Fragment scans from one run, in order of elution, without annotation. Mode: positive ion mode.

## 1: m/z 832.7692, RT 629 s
intense [> 33 %] | 772.565 832.763
moderate [8–33 %] | 533.493 535.510 537.525 559.507 561.522 573.491 575.504 815.752

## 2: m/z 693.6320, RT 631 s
intense [> 33 %] | 370.357 371.359 372.364 693.629
moderate [8–33 %] | 369.352
faint [≤ 8 %] | 162.136

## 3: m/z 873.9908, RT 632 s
intense [> 33 %] | 574.489 575.495 576.505 600.508 786.604 856.745
moderate [8–33 %] | 573.485 578.525 599.513 856.853

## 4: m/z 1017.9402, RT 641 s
intense [> 33 %] | 369.351 1017.935
faint [≤ 8 %] | 649.590 737.697 918.903 957.745 959.811

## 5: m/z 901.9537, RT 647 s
intense [> 33 %] | 601.522 602.525 604.542
moderate [8–33 %] | 602.625 603.536 786.596 884.768 884.799 884.890
faint [≤ 8 %] | 577.514

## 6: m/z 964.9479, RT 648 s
intense [> 33 %] | 116.144
faint [≤ 8 %] | 116.107 599.523 665.574 667.566 667.602 947.831

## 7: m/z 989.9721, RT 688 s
intense [> 33 %] | 603.534 604.538 689.644 690.647
faint [≤ 8 %] | 688.632 692.663 972.903

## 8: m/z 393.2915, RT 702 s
intense [> 33 %] | 149.023 150.026 151.028 393.292
moderate [8–33 %] | 167.033
faint [≤ 8 %] | 168.037 169.039 281.166 297.917 333.018

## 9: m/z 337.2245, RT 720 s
intense [> 33 %] | 337.224
moderate [8–33 %] | 216.949 236.138 238.156 254.151
faint [≤ 8 %] | 84.083 166.099 193.102 254.984 268.987

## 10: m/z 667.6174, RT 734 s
intense [> 33 %] | 369.352 370.355 667.621

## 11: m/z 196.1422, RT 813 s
intense [> 33 %] | 113.951 154.977 196.145
moderate [8–33 %] | 69.963 71.942 112.051 154.097
faint [≤ 8 %] | 137.109 179.090 179.107

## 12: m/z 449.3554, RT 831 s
intense [> 33 %] | 59.063
moderate [8–33 %] | 350.343
faint [≤ 8 %] | 88.113

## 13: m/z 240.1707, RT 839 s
intense [> 33 %] | 85.041 127.087 240.169
moderate [8–33 %] | 180.978 198.089 198.123
faint [≤ 8 %] | 84.082 149.024 195.121 223.117

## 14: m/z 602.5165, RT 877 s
intense [> 33 %] | 88.113 602.513
faint [≤ 8 %] | 88.076 525.217 555.257

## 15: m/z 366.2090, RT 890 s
intense [> 33 %] | 88.113 279.093
moderate [8–33 %] | 201.046
faint [≤ 8 %] | 223.107

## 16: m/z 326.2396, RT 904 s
intense [> 33 %] | 88.113
moderate [8–33 %] | 239.144 265.955 265.988 309.229
faint [≤ 8 %] | 89.116 181.015 266.151 284.163 309.155

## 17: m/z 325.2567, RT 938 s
intense [> 33 %] | 88.114 325.261
moderate [8–33 %] | 223.108 238.155 242.187 264.990
faint [≤ 8 %] | 84.083 127.086 181.060 283.173

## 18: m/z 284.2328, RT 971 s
intense [> 33 %] | 88.113 284.232
moderate [8–33 %] | 199.181 201.158 225.126 239.148 266.183
faint [≤ 8 %] | 197.128 242.145 267.184

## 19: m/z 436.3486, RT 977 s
intense [> 33 %] | 149.023 391.284
moderate [8–33 %] | 88.114 167.034 279.157 353.196 419.317
faint [≤ 8 %] | 349.187 353.220 419.341

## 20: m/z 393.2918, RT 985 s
intense [> 33 %] | 149.023 150.026 151.029 393.293
moderate [8–33 %] | 168.038
faint [≤ 8 %] | 167.032 169.040 281.164 332.957 333.024

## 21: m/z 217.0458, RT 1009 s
intense [> 33 %] | 98.976 158.013
moderate [8–33 %] | 116.143 155.070 157.018 173.081 175.984
faint [≤ 8 %] | 54.989 115.961 156.934

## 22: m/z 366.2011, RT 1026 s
intense [> 33 %] | 88.113 279.094 366.201
moderate [8–33 %] | 201.046
faint [≤ 8 %] | 223.107 282.179 349.249

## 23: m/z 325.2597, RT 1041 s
intense [> 33 %] | 88.113 325.261
moderate [8–33 %] | 223.109 238.153 242.187 264.990
faint [≤ 8 %] | 224.111 283.166 283.177 308.156

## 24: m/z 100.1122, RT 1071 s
intense [> 33 %] | 55.058 83.088 100.114
faint [≤ 8 %] | 53.042

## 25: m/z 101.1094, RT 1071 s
intense [> 33 %] | 101.110
moderate [8–33 %] | 55.057 56.061 59.064 84.090
faint [≤ 8 %] | 60.047 83.083

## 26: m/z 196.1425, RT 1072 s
intense [> 33 %] | 112.051 154.097 196.145
moderate [8–33 %] | 137.105
faint [≤ 8 %] | 95.022 137.037 151.098 154.978 178.123 179.130

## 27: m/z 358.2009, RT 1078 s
intense [> 33 %] | 341.094
moderate [8–33 %] | 256.965 358.206
faint [≤ 8 %] | 88.112 152.064 165.068 313.143

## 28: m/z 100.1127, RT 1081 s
intense [> 33 %] | 55.058 83.088 100.114
faint [≤ 8 %] | 53.042

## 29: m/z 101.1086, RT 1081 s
intense [> 33 %] | 101.111
moderate [8–33 %] | 55.057 56.061 59.063 84.090
faint [≤ 8 %] | 60.050 83.086

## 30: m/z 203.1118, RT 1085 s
intense [> 33 %] | 82.999 101.008 143.055 203.112
moderate [8–33 %] | 143.017
faint [≤ 8 %] | 101.951 173.105 186.107 187.127 188.129

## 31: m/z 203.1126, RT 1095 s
intense [> 33 %] | 82.999 101.009 143.054
moderate [8–33 %] | 101.954 143.021 162.042 203.111
faint [≤ 8 %] | 98.097 102.970 162.006

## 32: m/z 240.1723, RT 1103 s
intense [> 33 %] | 85.042 127.086
moderate [8–33 %] | 180.980 195.122 198.087 198.123 223.117
faint [≤ 8 %] | 84.081 156.075 157.095

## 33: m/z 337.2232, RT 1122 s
intense [> 33 %] | 216.950
moderate [8–33 %] | 236.141 238.155 254.149 256.966 277.008 279.091 337.220
faint [≤ 8 %] | 84.081 100.114

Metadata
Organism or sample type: Homo sapiens
Clinical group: healthy control
Material: plasma
Treatment: rest
Method: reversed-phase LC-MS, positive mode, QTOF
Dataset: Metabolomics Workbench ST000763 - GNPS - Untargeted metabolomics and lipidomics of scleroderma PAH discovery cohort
